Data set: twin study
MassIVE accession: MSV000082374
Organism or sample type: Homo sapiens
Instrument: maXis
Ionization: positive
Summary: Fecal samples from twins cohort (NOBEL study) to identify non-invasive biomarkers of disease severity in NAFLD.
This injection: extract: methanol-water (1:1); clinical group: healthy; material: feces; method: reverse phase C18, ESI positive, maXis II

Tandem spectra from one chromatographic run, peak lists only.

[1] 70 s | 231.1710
mz,intensity
86.093,149
115.087,290
116.069,257
132.101,84
158.083,168
168.139,140
173.122,89
181.027,112
187.123,93
195.145,107
205.058,107
210.963,89
212.060,163
213.162,999
214.151,229
214.176,135
216.120,84
231.173,901

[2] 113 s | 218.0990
mz,intensity
97.066,70
104.032,61
113.039,194
122.040,885
124.034,63
124.982,59
152.064,143
161.063,329
170.069,999
171.032,171
171.069,48
179.025,48
188.073,68
189.044,211
190.043,48
200.123,63
207.052,451
208.052,55

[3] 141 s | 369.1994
mz,intensity
84.079,190
110.074,129
116.072,201
129.100,129
158.031,118
158.077,129
158.119,110
184.077,103
196.094,999
197.097,106
204.992,133
225.140,106
226.118,182
259.131,110
275.106,110
279.138,110
305.151,106
352.167,106

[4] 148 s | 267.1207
mz,intensity
133.076,59
135.043,86
138.107,86
141.019,64
146.093,51
157.081,62
158.015,75
166.080,107
187.140,70
193.096,48
205.038,51
207.072,56
240.104,54
245.121,54
250.064,56
260.002,86
265.149,62
267.123,999

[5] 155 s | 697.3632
mz,intensity
86.098,24
88.049,10
93.073,15
97.072,10
136.076,14
189.138,10
203.129,11
298.151,10
302.140,18
323.087,13
331.170,18
382.110,16
450.230,17
571.709,10
676.382,14
689.881,10
694.426,11
697.361,999

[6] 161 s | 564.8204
mz,intensity
87.042,197
89.059,999
107.069,158
111.046,147
133.085,816
177.113,417
195.120,110
207.054,265
208.057,105
219.119,137
251.082,135
287.149,163
306.159,145
331.163,188
349.184,133
379.183,95
393.210,128
481.262,138

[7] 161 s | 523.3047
mz,intensity
87.042,285
89.058,953
95.051,252
110.072,243
120.082,176
126.089,172
133.085,999
151.095,164
155.069,185
164.073,210
177.112,609
204.064,176
219.125,197
283.176,302
307.723,197
461.805,164
519.910,164
520.263,407

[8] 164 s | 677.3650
mz,intensity
87.043,117
89.059,399
133.085,329
177.111,126
207.058,84
217.104,63
261.128,59
321.123,55
375.204,77
393.210,83
437.238,71
481.260,103
525.291,93
652.348,60
674.356,260
674.860,214
675.356,152
677.365,999

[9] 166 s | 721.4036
mz,intensity
89.059,999
90.063,173
95.047,261
133.085,731
177.113,490
178.117,206
305.158,258
375.193,176
393.209,320
437.232,382
438.250,186
481.258,300
569.327,297
613.341,241
710.904,173
718.378,992
718.880,672
719.375,232

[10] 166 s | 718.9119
mz,intensity
86.098,148
87.037,173
89.058,999
90.062,157
133.088,638
177.113,245
180.104,166
239.148,185
324.082,141
327.195,176
331.177,286
371.232,201
437.235,179
481.267,254
525.284,154
569.308,217
613.342,160
696.871,160

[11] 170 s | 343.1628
mz,intensity
83.072,167
83.088,262
108.042,167
121.068,145
126.091,156
150.086,162
204.102,140
211.050,140
211.137,195
218.085,151
248.137,145
260.131,156
263.073,173
282.166,145
293.053,140
305.709,234
324.096,201
343.159,999

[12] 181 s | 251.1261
mz,intensity
95.057,39
103.055,39
118.082,51
119.088,41
120.078,199
121.058,51
126.092,38
145.078,39
149.049,38
163.073,47
166.084,278
166.156,36
167.089,35
173.126,47
228.087,38
242.114,38
248.080,42
251.127,999

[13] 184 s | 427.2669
mz,intensity
121.060,63
151.072,53
151.112,63
152.056,70
164.108,53
185.103,79
236.137,76
243.045,49
273.102,72
286.130,58
351.055,53
355.259,76
356.241,53
399.703,65
411.709,58
414.355,93
425.301,148
427.265,999

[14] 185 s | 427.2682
mz,intensity
85.063,59
105.069,110
138.125,66
145.099,59
172.110,89
184.081,71
192.075,84
248.095,87
267.120,62
269.105,73
293.135,94
302.744,73
348.173,71
365.185,66
396.684,71
414.353,84
425.260,66
427.264,999

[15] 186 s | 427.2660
mz,intensity
95.047,64
136.008,64
143.085,73
170.107,85
185.133,78
209.081,61
225.072,61
255.209,64
291.073,61
295.096,68
324.025,71
348.879,82
363.272,71
367.150,75
380.677,71
409.662,64
412.737,66
427.266,999

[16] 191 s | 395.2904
mz,intensity
79.054,238
98.099,220
126.091,257
151.089,312
163.063,284
185.046,257
207.103,385
222.018,321
232.051,312
235.204,247
276.199,275
305.181,302
321.217,238
331.251,376
359.271,412
377.282,394
378.284,358
395.294,999

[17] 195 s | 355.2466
mz,intensity
75.045,117
93.069,91
110.066,140
124.086,106
158.930,87
227.073,98
234.103,91
238.153,121
244.074,102
247.089,98
279.134,95
294.195,102
301.151,110
332.232,110
333.205,102
341.243,114
353.231,148
355.246,999

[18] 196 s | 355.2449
mz,intensity
111.077,89
123.118,70
124.079,133
147.082,100
164.126,67
187.106,118
188.017,111
197.049,85
226.046,92
232.027,67
261.181,78
275.085,78
294.143,48
317.225,78
318.276,107
326.125,70
353.230,370
355.248,999

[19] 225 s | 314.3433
mz,intensity
81.067,66
83.090,95
85.098,69
109.054,64
145.095,64
147.109,64
149.056,58
153.007,78
156.173,64
159.116,78
172.171,72
174.185,113
241.178,75
259.202,66
279.190,69
280.222,61
312.261,69
314.339,999

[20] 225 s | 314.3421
mz,intensity
105.066,67
115.006,39
131.091,51
173.134,39
175.190,111
186.224,183
200.996,67
212.900,32
241.071,65
271.985,69
277.207,58
314.342,999

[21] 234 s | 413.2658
mz,intensity
105.089,60
135.026,37
146.107,36
197.147,36
201.160,36
226.170,50
248.173,37
255.058,42
346.753,61
355.265,77
358.297,48
362.180,73
365.680,47
401.961,45
402.255,44
411.167,39
411.216,39
413.268,999

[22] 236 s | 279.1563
mz,intensity
92.057,64
120.055,49
133.100,45
179.148,98
181.160,49
200.151,49
216.122,62
231.086,66
237.133,64
243.048,53
248.106,70
255.165,138
261.130,64
263.233,55
277.152,57
277.175,55
277.328,51
279.157,999

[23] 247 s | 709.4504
mz,intensity
97.028,197
115.040,370
121.101,111
133.049,331
177.162,357
189.168,132
191.096,105
193.159,132
199.149,127
229.069,150
247.082,175
265.089,114
409.348,999
410.348,363
411.361,186
427.359,790
428.355,270
559.403,218

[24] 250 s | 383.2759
mz,intensity
88.078,65
101.041,54
165.093,92
227.058,48
240.264,41
243.170,85
247.096,109
295.155,58
296.914,122
299.184,44
322.716,116
339.230,88
362.693,99
381.226,44
381.255,82
383.273,999

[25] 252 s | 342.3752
mz,intensity
102.086,656
135.120,771
148.050,514
183.072,656
187.238,799
195.142,999
202.216,856
240.094,514
283.263,342
321.219,742

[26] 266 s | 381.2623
mz,intensity
85.029,84
105.070,79
146.097,97
153.068,119
165.092,97
282.244,136
313.188,53
331.216,75
336.183,79
339.233,106
343.160,141
350.171,88
357.229,114
364.259,128
379.247,132
381.262,999

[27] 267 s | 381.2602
mz,intensity
139.051,59
144.071,65
222.960,72
227.065,72
236.139,65
248.958,90
319.718,79
337.203,41
339.221,79
363.252,83
379.174,62
379.302,55
381.262,999

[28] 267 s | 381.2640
mz,intensity
80.948,118
112.991,75
127.107,86
162.103,86
163.110,93
173.020,86
206.129,90
259.246,86
293.227,82
294.148,90
304.696,90
316.216,79
340.221,86
363.253,79
379.252,90
379.304,90
379.338,86
381.263,999

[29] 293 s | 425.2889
mz,intensity
141.060,80
147.113,70
152.022,77
193.163,80
195.138,103
201.164,83
203.187,153
219.176,123
221.185,103
233.181,97
241.196,77
247.204,80
265.116,80
306.127,70
391.079,83
421.256,63
423.368,90
425.284,999

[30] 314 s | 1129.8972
mz,intensity
121.099,33
135.116,31
149.132,119
163.147,111
167.105,45
195.140,83
217.194,32
249.188,47
263.198,44
303.228,35
323.275,59
341.284,177
342.289,35
359.295,999
360.298,247
361.304,58
753.601,41
754.607,35
